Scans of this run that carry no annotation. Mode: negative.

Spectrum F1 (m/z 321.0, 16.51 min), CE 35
#mass | Intensity
302.6 | 7.6
300.4 | 100.0
280.4 | 27.2
274.4 | 13.6
272.5 | 16.6
260.4 | 42.2
255.3 | 7.0
254.6 | 8.0
240.3 | 12.6
236.4 | 12.3
232.3 | 27.6
216.4 | 26.2
214.2 | 22.3
212.3 | 8.6
200.5 | 9.0
196.5 | 16.3
192.6 | 9.3
172.6 | 20.9

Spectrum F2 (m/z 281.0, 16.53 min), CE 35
#mass | Intensity
281.3 | 20.7
260.3 | 73.7
252.2 | 10.4
240.2 | 44.2
236.3 | 23.1
232.4 | 19.1
220.4 | 100.0
216.3 | 15.9
212.5 | 15.5
200.3 | 9.6
196.4 | 21.5
194.3 | 10.4
192.4 | 13.6
176.2 | 23.5
152.5 | 10.0
144.4 | 11.2
136.2 | 9.6
116.3 | 12.0

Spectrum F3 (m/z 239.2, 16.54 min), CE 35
#mass | Intensity
239.4 | 8.2
218.3 | 16.5
198.4 | 35.7
196.4 | 31.0
194.5 | 70.6
190.7 | 9.0
181.3 | 4.3
178.7 | 12.9
170.3 | 36.5
166.5 | 12.5
158.4 | 5.9
154.3 | 100.0
152.5 | 11.4
150.3 | 7.8
146.2 | 5.9
142.8 | 13.7

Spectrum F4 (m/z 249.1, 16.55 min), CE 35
#mass | Intensity
249.4 | 7.7
228.4 | 100.0
220.3 | 30.0
208.4 | 7.7
204.8 | 4.6
204.1 | 3.1
192.0 | 15.4
188.5 | 33.8
182.4 | 14.6
176.5 | 7.7
164.3 | 15.4
160.6 | 9.2
154.3 | 18.5
150.3 | 6.2
144.3 | 5.4
132.2 | 9.2
128.2 | 6.9
112.3 | 36.2

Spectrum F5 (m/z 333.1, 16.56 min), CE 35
#mass | Intensity
312.5 | 100.0
304.4 | 14.6
292.5 | 43.1
286.5 | 13.8
272.5 | 89.4
268.8 | 11.4
266.0 | 39.0
248.3 | 17.1
244.3 | 13.0
242.5 | 14.6
228.2 | 58.5
216.4 | 12.2
208.5 | 19.5
202.6 | 14.6
188.3 | 18.7
182.4 | 17.9
178.1 | 13.0
160.3 | 23.6

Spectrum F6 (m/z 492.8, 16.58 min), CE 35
#mass | Intensity
492.5 | 100.0
472.5 | 38.6
452.3 | 24.0
432.5 | 24.5
412.3 | 24.5
404.3 | 9.9
392.4 | 35.1
388.3 | 11.3
372.5 | 20.3
368.6 | 15.5
366.4 | 8.3
356.4 | 8.8
352.4 | 9.2
348.4 | 27.0
340.5 | 9.2
328.4 | 24.9
308.4 | 29.6
306.5 | 9.0

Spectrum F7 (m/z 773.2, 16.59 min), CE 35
#mass | Intensity
772.8 | 100.0
752.7 | 60.5
732.7 | 46.0
692.7 | 42.1
632.5 | 26.3
626.7 | 35.5
566.6 | 27.6
558.6 | 27.6
552.7 | 38.2
536.6 | 31.6
514.4 | 35.5
484.5 | 26.3
464.4 | 43.4
450.3 | 27.6
428.5 | 25.0
376.3 | 26.3
362.4 | 26.3
338.3 | 25.0

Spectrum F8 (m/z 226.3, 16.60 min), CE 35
#mass | Intensity
226.5 | 100.0
210.6 | 61.7
209.4 | 51.5
206.4 | 92.5
205.4 | 35.3
198.6 | 42.6
186.3 | 11.8
184.9 | 42.6
182.3 | 23.5
168.2 | 5.9
162.3 | 73.5
158.4 | 86.8
157.7 | 10.3
155.5 | 35.3
142.3 | 63.2
129.4 | 11.8
121.4 | 11.8
116.1 | 8.8

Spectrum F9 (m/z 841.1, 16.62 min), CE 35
#mass | Intensity
840.9 | 81.9
820.7 | 31.9
800.8 | 36.2
781.1 | 56.1
760.8 | 63.8
740.6 | 99.1
720.7 | 41.4
614.6 | 31.9
596.5 | 50.0
576.7 | 81.1
570.7 | 52.6
474.4 | 44.8
466.6 | 65.5
465.6 | 37.1
432.4 | 55.2
394.4 | 62.1
362.6 | 44.8
340.3 | 100.0

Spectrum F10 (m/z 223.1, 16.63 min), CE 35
#mass | Intensity
223.4 | 8.9
203.2 | 9.6
202.4 | 77.5
194.4 | 20.6
183.1 | 18.1
182.4 | 100.0
178.4 | 18.5
174.5 | 8.9
167.0 | 7.8
165.5 | 14.9
162.4 | 13.2
158.9 | 11.4
158.2 | 12.4
155.2 | 7.8
154.3 | 28.5
146.5 | 10.3
138.5 | 9.6
116.4 | 63.0

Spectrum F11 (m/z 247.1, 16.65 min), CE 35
#mass | Intensity
247.4 | 17.1
226.4 | 65.2
218.7 | 4.9
218.2 | 4.9
206.4 | 42.7
202.6 | 28.7
200.4 | 100.0
199.5 | 45.7
198.2 | 5.5
182.5 | 16.5
180.8 | 14.6
178.3 | 49.4
177.3 | 11.0
176.3 | 10.4
162.5 | 12.8
144.6 | 14.6
116.3 | 4.9
102.3 | 5.5

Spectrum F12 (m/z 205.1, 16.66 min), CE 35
#mass | Intensity
205.4 | 37.5
184.5 | 66.1
165.0 | 28.6
164.3 | 42.9
160.5 | 66.1
154.3 | 39.3
146.5 | 32.1
144.7 | 100.0
140.8 | 7.1
140.2 | 21.4
136.1 | 5.4
134.6 | 32.1
132.3 | 21.4
120.5 | 35.7
116.3 | 51.8

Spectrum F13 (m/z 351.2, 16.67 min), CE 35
#mass | Intensity
331.8 | 12.2
330.6 | 100.0
310.4 | 82.8
302.5 | 32.2
291.3 | 9.0
290.2 | 15.1
282.4 | 8.6
266.4 | 15.5
264.4 | 10.6
262.4 | 12.6
246.5 | 36.3
244.4 | 20.8
232.5 | 9.0
226.4 | 28.2
220.6 | 14.7
206.7 | 14.7
206.3 | 9.8
188.5 | 34.3

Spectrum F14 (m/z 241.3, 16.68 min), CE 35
#mass | Intensity
222.1 | 15.3
220.5 | 79.3
200.3 | 29.7
196.5 | 100.0
192.2 | 9.0
182.7 | 12.6
182.2 | 5.4
180.4 | 25.2
176.6 | 10.8
172.3 | 36.9
171.0 | 7.2
156.4 | 54.0
154.4 | 9.9
152.3 | 8.1
136.8 | 27.0
132.4 | 81.9
130.2 | 7.2
116.4 | 58.6

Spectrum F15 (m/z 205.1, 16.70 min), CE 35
#mass | Intensity
189.2 | 9.5
184.4 | 69.9
176.4 | 32.6
165.3 | 7.9
164.3 | 77.0
160.3 | 38.1
158.6 | 18.3
156.3 | 15.1
154.5 | 26.2
148.6 | 9.5
145.0 | 15.1
144.3 | 16.7
140.4 | 32.6
136.1 | 19.9
120.3 | 100.0
116.4 | 36.5

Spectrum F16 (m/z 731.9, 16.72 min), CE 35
#mass | Intensity
731.8 | 100.0
711.6 | 26.1
691.7 | 23.9
671.8 | 43.8
651.6 | 56.8
631.6 | 50.0
607.6 | 27.3
587.6 | 34.7
571.6 | 36.4
547.6 | 25.0
525.6 | 39.8
487.7 | 25.0
457.4 | 26.7
430.5 | 26.1
425.3 | 31.2
415.3 | 29.5
403.5 | 31.8
377.3 | 38.1

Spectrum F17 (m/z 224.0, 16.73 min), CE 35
#mass | Intensity
224.2 | 63.4
203.4 | 100.0
183.4 | 9.6
182.8 | 21.1
179.3 | 15.4
168.3 | 46.1
163.5 | 13.5
158.5 | 17.3
156.6 | 46.1
155.2 | 25.0
154.4 | 15.4
152.4 | 53.8
150.3 | 9.6
139.2 | 9.6
133.9 | 26.9
121.3 | 15.4

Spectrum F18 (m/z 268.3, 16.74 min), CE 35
#mass | Intensity
268.5 | 100.0
249.1 | 13.7
248.2 | 21.9
247.4 | 13.7
228.6 | 60.3
228.1 | 31.5
227.5 | 49.3
225.5 | 37.0
207.5 | 8.2
200.3 | 9.6
197.3 | 8.2
186.6 | 37.0
174.4 | 19.2
164.4 | 54.8
159.5 | 12.3
135.7 | 11.0
112.1 | 13.7

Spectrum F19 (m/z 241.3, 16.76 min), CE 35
#mass | Intensity
241.6 | 8.5
222.5 | 7.5
222.0 | 6.1
221.3 | 6.1
220.4 | 49.5
198.3 | 15.6
197.3 | 8.5
196.5 | 100.0
192.5 | 29.7
176.7 | 13.7
168.3 | 11.8
156.3 | 17.9
155.5 | 8.5
154.4 | 19.8
132.3 | 83.5
120.1 | 9.9
116.3 | 57.1
112.2 | 7.5

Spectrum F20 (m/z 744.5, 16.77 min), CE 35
#mass | Intensity
744.6 | 38.4
744.1 | 30.8
665.0 | 15.7
604.6 | 24.5
580.6 | 28.9
556.6 | 17.0
492.6 | 17.0
484.7 | 18.9
479.8 | 30.2
460.6 | 17.6
456.5 | 23.9
444.6 | 18.9
434.5 | 17.6
388.4 | 24.5
364.4 | 18.9
298.8 | 24.5
280.5 | 100.0
254.5 | 54.1

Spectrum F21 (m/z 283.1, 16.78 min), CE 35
#mass | Intensity
262.3 | 29.6
254.3 | 16.0
242.4 | 100.0
238.2 | 18.4
234.7 | 19.2
222.4 | 52.8
216.4 | 33.6
196.3 | 14.4
194.5 | 9.6
192.3 | 21.6
183.0 | 14.4
178.3 | 28.0
176.2 | 9.6
170.3 | 21.6
166.1 | 27.2
158.5 | 16.8
118.0 | 27.2
110.4 | 10.4

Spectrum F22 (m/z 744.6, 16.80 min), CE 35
#mass | Intensity
744.6 | 74.0
724.7 | 31.7
636.8 | 19.5
604.6 | 23.6
600.5 | 28.5
560.6 | 21.9
558.5 | 19.5
544.4 | 18.7
540.5 | 19.5
520.4 | 26.0
516.6 | 24.4
480.5 | 18.7
372.6 | 23.6
369.4 | 100.0
328.9 | 19.5
281.4 | 34.2
280.6 | 57.7
254.6 | 64.2

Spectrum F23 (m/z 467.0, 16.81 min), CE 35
#mass | Intensity
446.4 | 59.0
426.4 | 100.0
406.4 | 84.3
386.4 | 38.4
366.4 | 55.3
362.5 | 29.5
360.4 | 29.5
342.6 | 43.2
340.7 | 33.7
338.4 | 47.4
330.5 | 23.2
322.4 | 92.2
320.6 | 37.4
318.4 | 44.8
316.5 | 23.2
311.5 | 21.6
302.4 | 57.9
300.4 | 39.5

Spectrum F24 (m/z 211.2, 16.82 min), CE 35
#mass | Intensity
211.4 | 6.1
208.6 | 6.4
191.3 | 6.8
190.5 | 48.5
183.4 | 8.0
182.4 | 11.7
180.2 | 7.2
170.3 | 14.8
166.4 | 13.3
155.4 | 4.5
154.3 | 3.4
148.2 | 6.1
146.3 | 15.9
142.3 | 27.3
137.2 | 8.3
136.3 | 100.0
126.3 | 8.3

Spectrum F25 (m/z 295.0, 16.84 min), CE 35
#mass | Intensity
274.2 | 100.0
266.9 | 12.9
266.3 | 12.9
254.3 | 62.2
250.6 | 12.9
234.4 | 45.7
229.9 | 14.3
228.3 | 12.1
226.4 | 27.9
206.3 | 30.0
202.0 | 12.9
194.3 | 19.3
192.5 | 20.0
190.3 | 29.3
186.5 | 15.0
182.4 | 35.0
170.3 | 11.4
160.3 | 17.1

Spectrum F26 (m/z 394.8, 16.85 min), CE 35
#mass | Intensity
376.3 | 13.8
374.5 | 100.0
354.4 | 91.9
348.6 | 12.1
334.4 | 93.1
330.6 | 24.7
328.4 | 15.0
326.2 | 15.4
314.5 | 74.1
310.5 | 14.6
306.4 | 47.4
303.3 | 17.4
274.3 | 11.3
270.4 | 11.7
268.5 | 17.4
250.4 | 29.9
242.4 | 23.1
206.4 | 11.7

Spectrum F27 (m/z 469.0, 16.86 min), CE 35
#mass | Intensity
448.4 | 82.9
428.3 | 60.0
408.4 | 50.6
388.4 | 41.3
384.7 | 16.5
368.4 | 42.2
364.4 | 16.2
362.5 | 16.2
360.4 | 15.5
348.5 | 30.7
344.4 | 43.5
340.5 | 19.3
328.4 | 48.4
324.5 | 41.9
320.5 | 25.5
316.5 | 41.9
304.4 | 100.0
300.5 | 28.6

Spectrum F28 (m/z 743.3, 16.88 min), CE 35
#mass | Intensity
702.7 | 53.7
662.8 | 53.7
642.6 | 31.5
622.6 | 55.5
582.4 | 88.9
578.6 | 100.0
536.6 | 50.0
534.5 | 35.2
498.6 | 48.1
488.7 | 42.6
478.5 | 79.6
468.3 | 35.2
466.4 | 61.1
448.3 | 38.9
400.3 | 33.3
398.5 | 48.1
370.6 | 29.6
332.3 | 38.9

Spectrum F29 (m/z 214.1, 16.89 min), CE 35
#mass | Intensity
156.6 | 10.5
155.4 | 100.0

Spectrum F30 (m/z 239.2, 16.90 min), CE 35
#mass | Intensity
222.1 | 7.3
219.0 | 5.0
218.3 | 19.3
198.5 | 29.4
196.3 | 57.8
194.5 | 100.0
190.5 | 10.1
182.6 | 4.6
179.0 | 7.3
178.4 | 11.9
174.4 | 4.6
170.5 | 9.6
154.3 | 83.0
152.8 | 5.5
146.6 | 4.6
134.4 | 16.5
130.2 | 5.0
108.4 | 7.3

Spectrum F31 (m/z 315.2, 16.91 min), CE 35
#mass | Intensity
294.4 | 100.0
274.3 | 51.9
268.4 | 22.5
266.3 | 35.3
254.3 | 45.9
250.3 | 23.3
234.2 | 21.0
230.6 | 30.8
226.6 | 33.8
210.5 | 40.6
208.3 | 29.3
190.5 | 80.5
170.4 | 85.7
162.4 | 24.8
158.4 | 22.5
156.3 | 22.5
142.5 | 24.8
124.4 | 22.5

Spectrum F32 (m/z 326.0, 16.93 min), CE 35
#mass | Intensity
326.4 | 37.6
308.1 | 5.9
305.5 | 100.0
297.2 | 29.7
281.5 | 8.9
279.4 | 31.7
277.4 | 9.9
265.5 | 34.7
257.4 | 23.8
245.4 | 17.8
241.6 | 18.8
237.4 | 23.8
215.5 | 68.3
209.3 | 12.9
200.5 | 22.8
197.7 | 17.8
177.6 | 12.9
172.0 | 7.9

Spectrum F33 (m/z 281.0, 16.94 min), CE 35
#mass | Intensity
281.3 | 18.7
260.4 | 100.0
252.3 | 3.6
240.2 | 20.9
236.4 | 6.5
232.3 | 20.1
221.0 | 13.7
220.4 | 73.4
218.6 | 6.5
216.6 | 18.7
204.3 | 17.3
196.3 | 38.1
192.0 | 8.6
176.4 | 8.6
172.3 | 8.6
156.5 | 5.8
152.3 | 23.0
144.4 | 5.0

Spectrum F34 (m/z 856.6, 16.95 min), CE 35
#mass | Intensity
796.4 | 100.0
713.0 | 8.2
652.6 | 7.1
610.5 | 5.6
568.7 | 9.2
532.5 | 10.2
510.5 | 13.3
449.4 | 17.3
410.5 | 8.2
408.3 | 6.1
380.5 | 4.6
349.6 | 6.1
344.3 | 9.2
322.2 | 7.7
318.3 | 6.1
306.3 | 5.6
305.4 | 9.2
304.6 | 30.6

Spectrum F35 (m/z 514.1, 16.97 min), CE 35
#mass | Intensity
493.5 | 29.5
473.3 | 31.3
453.5 | 32.4
449.4 | 23.9
433.4 | 38.1
427.4 | 19.9
413.4 | 23.9
389.5 | 21.6
385.4 | 22.7
373.5 | 35.2
369.4 | 26.1
349.4 | 43.8
345.4 | 17.0
329.4 | 100.0
327.4 | 59.7
309.3 | 16.5
302.8 | 15.3
236.5 | 17.6

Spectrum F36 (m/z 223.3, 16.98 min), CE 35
#mass | Intensity
223.3 | 36.6
202.4 | 100.0
194.5 | 12.8
182.2 | 84.7
178.3 | 50.0
163.2 | 7.3
162.3 | 19.5
158.8 | 12.8
158.4 | 15.8
154.4 | 26.8
139.3 | 14.6
138.3 | 42.1
136.6 | 7.3
134.3 | 17.7
130.3 | 11.0
116.3 | 14.6
112.7 | 12.8
110.2 | 9.8

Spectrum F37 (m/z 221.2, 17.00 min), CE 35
#mass | Intensity
200.3 | 6.6
180.3 | 4.7
176.5 | 100.0
160.2 | 11.4
156.3 | 9.7
154.3 | 12.6
152.4 | 4.3
137.4 | 3.6
136.2 | 5.7
132.3 | 33.5
124.7 | 3.1

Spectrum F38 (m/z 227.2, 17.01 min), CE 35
#mass | Intensity
206.5 | 8.0
198.5 | 9.4
186.6 | 4.0
183.4 | 4.0
182.2 | 5.4
180.6 | 8.5
162.3 | 29.8
158.3 | 89.5
142.4 | 16.5
138.3 | 4.5
120.4 | 6.8
114.3 | 100.0

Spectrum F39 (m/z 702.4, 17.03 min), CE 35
#mass | Intensity
702.4 | 85.1
542.5 | 29.9
463.8 | 61.4
437.5 | 40.2
436.6 | 55.9
435.5 | 52.0
423.4 | 35.4
419.7 | 27.6
418.8 | 51.2
386.6 | 28.3
334.2 | 28.3
308.6 | 26.8
283.7 | 27.6
282.4 | 44.1
281.7 | 48.8
280.7 | 41.7
254.7 | 38.6
152.4 | 100.0

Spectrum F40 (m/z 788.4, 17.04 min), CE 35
#mass | Intensity
788.5 | 3.2
701.2 | 57.7
436.7 | 100.0
434.7 | 5.8
419.5 | 3.2
418.6 | 92.7
416.8 | 30.3
310.8 | 6.1
282.7 | 49.3
280.7 | 12.5
152.3 | 15.7

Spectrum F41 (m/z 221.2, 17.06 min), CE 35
#mass | Intensity
221.1 | 30.3
202.3 | 43.8
200.4 | 98.9
192.3 | 9.0
182.2 | 9.0
180.5 | 70.8
176.5 | 100.0
174.4 | 21.4
172.5 | 14.6
160.5 | 49.4
158.5 | 32.6
156.4 | 65.2
154.4 | 55.1
152.2 | 10.1
136.2 | 64.0
116.4 | 32.6
112.3 | 46.1
110.1 | 11.2

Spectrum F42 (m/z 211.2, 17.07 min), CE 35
#mass | Intensity
191.0 | 13.3
190.2 | 40.0
183.2 | 26.7
182.2 | 24.0
174.4 | 49.3
172.7 | 18.7
170.5 | 69.3
166.5 | 70.6
164.2 | 10.7
155.7 | 100.0
150.5 | 10.7
147.4 | 12.0
144.4 | 16.0
142.3 | 44.0
126.5 | 16.0
116.6 | 22.7
112.4 | 14.7
105.7 | 16.0

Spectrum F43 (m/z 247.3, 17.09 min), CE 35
#mass | Intensity
226.3 | 100.0
206.3 | 98.2
202.6 | 38.4
200.5 | 55.1
198.4 | 17.0
186.3 | 19.6
179.1 | 9.4
178.4 | 37.7
162.9 | 16.3
162.4 | 28.6
156.4 | 22.5
154.3 | 16.7
144.3 | 14.9
142.4 | 34.4
138.2 | 20.7
122.4 | 9.1
118.3 | 79.0
116.3 | 18.8

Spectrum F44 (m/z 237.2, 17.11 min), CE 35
#mass | Intensity
237.3 | 14.5
218.6 | 6.1
218.2 | 9.0
216.3 | 100.0
196.0 | 6.4
174.0 | 5.2
152.0 | 3.5

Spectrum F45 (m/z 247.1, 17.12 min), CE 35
#mass | Intensity
228.3 | 9.5
226.3 | 100.0
206.5 | 62.8
205.9 | 15.0
204.2 | 19.5
202.3 | 15.6
200.3 | 23.9
198.5 | 11.7
186.4 | 10.0
182.5 | 40.0
178.6 | 20.0
176.4 | 15.0
162.3 | 36.1
160.4 | 11.7
144.4 | 15.6
142.5 | 13.9
138.4 | 26.7
118.2 | 26.1

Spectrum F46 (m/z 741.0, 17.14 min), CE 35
#mass | Intensity
740.8 | 100.0
722.4 | 65.2
720.4 | 49.1
700.5 | 41.1
664.4 | 54.4
662.4 | 50.0
536.5 | 37.5
448.3 | 33.9
440.3 | 32.2
432.5 | 35.7
420.1 | 31.2
418.5 | 49.1
400.4 | 50.9
384.3 | 49.1
380.5 | 34.8
346.3 | 45.5
324.4 | 32.2
318.4 | 41.1

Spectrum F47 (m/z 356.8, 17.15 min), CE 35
#mass | Intensity
338.3 | 86.3
336.3 | 51.1
318.4 | 60.3
316.4 | 73.3
312.5 | 32.1
300.3 | 100.0
298.1 | 88.6
296.4 | 16.8
276.3 | 7.6
272.3 | 6.1
266.7 | 9.2
232.4 | 17.6
212.3 | 21.4
204.4 | 22.1
188.4 | 23.7
124.2 | 13.0
116.2 | 48.1
114.3 | 14.5

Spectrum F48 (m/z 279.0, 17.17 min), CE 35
#mass | Intensity
260.3 | 12.7
258.3 | 34.3
238.3 | 9.7
236.3 | 83.6
232.5 | 10.4
230.2 | 4.5
218.4 | 26.1
216.5 | 100.0
198.2 | 6.0
152.5 | 7.5
130.4 | 13.4
120.3 | 4.5
116.5 | 4.5
109.9 | 6.0
104.2 | 5.2
102.1 | 10.4

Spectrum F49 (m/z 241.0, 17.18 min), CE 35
#mass | Intensity
241.2 | 24.9
222.4 | 4.7
221.3 | 7.0
220.3 | 100.0
196.5 | 5.4
176.6 | 5.1
152.6 | 7.4
132.3 | 8.2
130.2 | 3.5

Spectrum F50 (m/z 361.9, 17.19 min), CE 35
#mass | Intensity
343.4 | 12.8
341.4 | 53.8
323.3 | 48.0
321.4 | 100.0
319.7 | 8.8
301.3 | 16.7
297.2 | 16.3
295.4 | 7.9
280.3 | 7.9
277.5 | 5.3
238.2 | 8.4
229.4 | 13.2
211.3 | 6.6
193.5 | 5.7
188.3 | 9.3

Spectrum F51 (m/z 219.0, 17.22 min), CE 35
#mass | Intensity
200.1 | 7.7
198.4 | 26.9
191.4 | 3.3
176.4 | 4.2
174.4 | 9.4
173.3 | 10.3
172.5 | 100.0
171.5 | 7.0
158.2 | 12.9
156.4 | 16.6
155.3 | 4.7
154.2 | 49.9
134.2 | 4.7

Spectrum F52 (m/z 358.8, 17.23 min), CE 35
#mass | Intensity
340.7 | 7.6
340.3 | 69.8
338.5 | 50.4
330.4 | 16.8
320.4 | 5.9
318.3 | 100.0
298.2 | 37.0
292.1 | 20.2
276.3 | 10.1
274.2 | 50.4
255.1 | 10.1
254.3 | 12.6
214.3 | 26.9
212.6 | 12.6
187.0 | 8.4
170.8 | 5.9

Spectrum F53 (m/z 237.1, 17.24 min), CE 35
#mass | Intensity
218.2 | 7.6
216.3 | 100.0

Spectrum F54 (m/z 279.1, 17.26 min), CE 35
#mass | Intensity
279.5 | 7.0
260.3 | 12.1
258.5 | 17.1
238.4 | 23.4
236.2 | 100.0
232.3 | 44.4
218.3 | 10.5
214.5 | 26.1
210.4 | 11.7
196.2 | 7.0
194.4 | 9.3
190.4 | 5.8
180.3 | 8.6
174.2 | 9.7
170.5 | 16.0
150.4 | 8.2
146.3 | 7.0
134.0 | 5.1

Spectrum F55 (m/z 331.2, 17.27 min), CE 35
#mass | Intensity
312.9 | 36.0
310.4 | 100.0
290.6 | 44.0
270.5 | 28.0
260.6 | 13.3
248.5 | 29.3
242.4 | 13.3
234.5 | 14.7
226.5 | 28.0
216.3 | 81.3
214.6 | 16.0
210.8 | 13.3
208.2 | 14.7
206.7 | 52.0
186.5 | 18.7
178.6 | 77.4
166.2 | 18.7
158.6 | 16.0

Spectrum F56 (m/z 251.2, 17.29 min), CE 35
#mass | Intensity
251.2 | 21.8
232.2 | 16.9
230.4 | 100.0
222.6 | 24.2
210.4 | 44.4
202.3 | 12.1
190.2 | 42.0
188.2 | 12.1
186.5 | 41.1
182.5 | 33.1
168.3 | 11.3
166.4 | 43.6
158.3 | 12.1
146.4 | 44.4
138.4 | 16.1
126.3 | 12.9
122.2 | 8.9
102.4 | 49.2

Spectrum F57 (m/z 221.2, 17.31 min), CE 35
#mass | Intensity
221.3 | 43.4
202.6 | 6.6
202.1 | 9.9
200.5 | 65.1
192.6 | 16.5
180.2 | 32.2
176.5 | 33.6
175.2 | 9.9
174.3 | 80.3
160.4 | 14.5
156.6 | 79.0
156.2 | 62.5
154.9 | 11.8
154.4 | 100.0
146.2 | 13.2
123.2 | 15.8
112.5 | 13.2
104.3 | 6.6

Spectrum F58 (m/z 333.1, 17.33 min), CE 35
#mass | Intensity
314.4 | 45.4
312.5 | 100.0
297.4 | 22.2
292.4 | 34.3
286.4 | 22.2
272.4 | 22.2
244.3 | 30.3
230.3 | 28.3
228.6 | 76.8
220.4 | 28.3
218.3 | 59.6
210.4 | 32.3
208.4 | 73.7
188.5 | 60.6
180.3 | 29.3
171.6 | 27.3
170.4 | 25.2
158.5 | 25.2

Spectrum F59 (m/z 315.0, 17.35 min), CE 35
#mass | Intensity
296.4 | 23.1
294.3 | 100.0
278.1 | 25.6
274.6 | 47.4
268.4 | 25.6
266.5 | 39.7
250.4 | 20.5
234.2 | 17.9
232.1 | 20.5
230.1 | 56.4
214.4 | 23.1
210.3 | 82.0
202.4 | 19.2
192.5 | 39.7
186.4 | 42.3
136.5 | 20.5
120.5 | 17.9
112.1 | 17.9

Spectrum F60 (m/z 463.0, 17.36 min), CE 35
#mass | Intensity
442.5 | 100.0
402.2 | 56.9
394.5 | 17.2
382.5 | 36.2
362.6 | 31.0
358.4 | 50.0
352.7 | 20.7
342.5 | 34.5
338.2 | 53.4
336.5 | 15.5
330.3 | 13.8
322.3 | 13.8
320.5 | 25.8
318.5 | 81.0
316.3 | 15.5
310.6 | 37.9
278.1 | 17.2
228.3 | 19.0

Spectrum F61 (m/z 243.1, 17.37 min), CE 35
#mass | Intensity
243.2 | 8.4
222.4 | 41.2
206.6 | 13.4
202.3 | 41.2
198.1 | 13.4
197.1 | 5.0
194.3 | 11.8
182.3 | 53.0
180.4 | 8.4
178.4 | 36.1
174.4 | 100.0
146.3 | 10.1
144.2 | 17.7
132.2 | 9.2
130.2 | 27.7
128.4 | 15.1
116.4 | 18.5
114.4 | 11.8

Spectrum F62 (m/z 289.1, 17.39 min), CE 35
#mass | Intensity
268.4 | 11.8
248.4 | 30.1
240.5 | 13.4
235.2 | 8.9
234.3 | 73.2
232.3 | 100.0
228.2 | 28.5
224.3 | 14.2
214.4 | 8.1
206.3 | 26.8
204.5 | 11.4
184.8 | 7.3
184.1 | 11.0
174.3 | 20.3
154.3 | 17.1
136.2 | 8.1
130.2 | 7.3
116.2 | 7.7

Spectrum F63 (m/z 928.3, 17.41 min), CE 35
#mass | Intensity
813.1 | 100.0
739.2 | 28.6
670.9 | 85.7
615.4 | 14.3
579.5 | 9.5
545.6 | 28.6
517.5 | 14.3
441.5 | 57.1
390.5 | 28.6
379.4 | 9.5
358.4 | 38.1

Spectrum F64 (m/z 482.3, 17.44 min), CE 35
#mass | Intensity
482.3 | 30.2
461.4 | 7.6
441.4 | 8.2
437.7 | 11.5
436.2 | 21.0
381.5 | 7.2
338.3 | 16.4
317.5 | 12.2
313.5 | 6.6
309.5 | 11.2
273.7 | 6.6
248.2 | 11.8
244.4 | 13.1
230.5 | 6.6
224.5 | 56.5
220.5 | 7.6
204.3 | 100.0
112.3 | 6.9

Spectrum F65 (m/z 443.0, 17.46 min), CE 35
#mass | Intensity
422.4 | 53.4
402.4 | 43.3
382.3 | 39.7
362.4 | 30.3
352.3 | 100.0
342.4 | 23.4
338.4 | 24.8
334.4 | 15.3
322.4 | 15.6
320.5 | 13.3
318.5 | 27.0
316.6 | 27.3
312.4 | 13.0
300.5 | 20.8
298.2 | 25.7
292.3 | 15.6
278.5 | 14.0
274.3 | 12.0

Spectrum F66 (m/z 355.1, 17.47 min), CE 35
#mass | Intensity
334.5 | 100.0
314.4 | 60.2
310.3 | 21.0
308.4 | 12.5
306.4 | 11.4
270.6 | 31.3
266.3 | 25.6
253.8 | 18.8
250.4 | 29.5
230.5 | 30.1
224.2 | 26.1
218.2 | 11.4
211.1 | 13.6
210.5 | 36.4
204.3 | 11.4
186.1 | 10.2
180.4 | 17.6
144.2 | 16.5

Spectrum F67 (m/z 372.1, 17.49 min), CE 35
#mass | Intensity
356.9 | 16.3
353.3 | 100.0
351.5 | 19.9
343.4 | 9.0
332.8 | 5.4
331.3 | 18.1
317.3 | 7.2
311.3 | 12.6
307.4 | 12.0
243.3 | 4.8
223.4 | 4.8
219.4 | 6.0
198.7 | 24.1
179.1 | 3.6
171.4 | 19.3
138.6 | 6.0

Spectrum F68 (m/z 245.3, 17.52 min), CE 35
#mass | Intensity
245.2 | 10.7
227.1 | 10.7
224.3 | 35.2
216.3 | 24.5
204.4 | 56.7
198.4 | 14.7
184.7 | 14.7
180.3 | 100.0
178.7 | 16.1
178.2 | 10.7
176.5 | 14.3
172.5 | 8.9
164.5 | 9.4
160.3 | 46.4
152.4 | 8.0
146.4 | 8.0
136.6 | 16.1
116.4 | 9.4

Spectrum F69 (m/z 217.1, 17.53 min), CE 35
#mass | Intensity
198.5 | 39.5
196.3 | 100.0
188.2 | 8.1
176.3 | 19.8
172.4 | 5.8
170.4 | 34.9
166.2 | 24.4
156.6 | 5.8
156.1 | 23.3
154.4 | 14.0
152.6 | 62.8
148.5 | 8.1
146.0 | 15.1
134.4 | 7.0
132.0 | 3.5
124.3 | 27.9
120.2 | 7.0

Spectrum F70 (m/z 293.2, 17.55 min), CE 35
#mass | Intensity
274.3 | 100.0
272.4 | 15.9
252.5 | 15.9
248.4 | 6.1
245.0 | 3.7
232.4 | 26.6
230.7 | 3.7
228.4 | 8.3
224.3 | 11.9
208.3 | 6.4
202.3 | 6.1
200.6 | 3.7
193.9 | 5.5
188.2 | 13.1
184.4 | 9.5
180.3 | 15.6
164.4 | 6.1
150.4 | 4.6

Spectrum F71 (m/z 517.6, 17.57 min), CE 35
#mass | Intensity
517.4 | 100.0
497.5 | 28.2
477.4 | 28.2
457.3 | 22.5
455.3 | 21.1
431.3 | 26.8
397.4 | 21.1
385.4 | 36.6
353.4 | 35.2
315.1 | 21.1
312.5 | 21.1
305.4 | 43.6
300.3 | 35.2
299.4 | 31.0
298.0 | 33.8
280.4 | 22.5
252.6 | 19.7
172.5 | 32.4

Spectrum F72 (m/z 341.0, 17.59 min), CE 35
#mass | Intensity
322.3 | 29.4
320.4 | 68.9
300.4 | 100.0
294.5 | 22.5
280.3 | 24.2
260.5 | 13.7
256.4 | 21.9
254.6 | 26.6
250.6 | 17.8
238.2 | 12.6
236.3 | 68.3
232.3 | 16.7
216.4 | 89.4
208.5 | 15.7
204.2 | 16.0
192.2 | 12.3
188.2 | 16.4
166.3 | 10.6

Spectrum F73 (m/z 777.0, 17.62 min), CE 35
#mass | Intensity
776.7 | 98.2
758.8 | 59.7
614.6 | 40.4
574.6 | 68.4
528.4 | 45.6
512.5 | 42.1
502.5 | 40.4
472.5 | 80.7
468.4 | 49.1
458.4 | 54.4
452.4 | 40.4
415.0 | 54.4
382.5 | 100.0
366.5 | 56.2
352.5 | 45.6
336.2 | 42.1
318.4 | 52.6
306.5 | 52.6

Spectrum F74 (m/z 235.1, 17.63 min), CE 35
#mass | Intensity
235.4 | 6.0
216.4 | 100.0
214.3 | 69.4
194.1 | 8.2
190.8 | 6.0
188.6 | 8.2
186.1 | 7.5
172.0 | 6.0
171.4 | 10.4
170.4 | 10.4
150.2 | 4.5
137.1 | 7.5
136.2 | 51.5
134.8 | 9.0
134.2 | 65.7
132.1 | 11.2
124.1 | 17.9

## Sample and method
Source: Mus musculus
Acquired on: ABI Sciex 5500 QTrap
Study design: Lipidomics of mouse embryonic lenses at E18.5 comparing Gpx4 knockout with wild type to test how GPX4 loss affects phospholipids and oxidized phospholipids. Four pooled lens samples per genotype were each acquired with three scan types.
Preparation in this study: Lens homogenized in PBS, chloroform/methanol extraction with NaCl phase separation, dried organic phase reconstituted in chloroform/methanol; reversed-phase C18 LC, negative mode on ABI Sciex 5500 QTrap (EMS with IDA, precursor scans).
Genotype: wild type
Material: embryonic eye lens
Time: embryonic day 18.5
Method: EMS with IDA, negative mode, C18
Title: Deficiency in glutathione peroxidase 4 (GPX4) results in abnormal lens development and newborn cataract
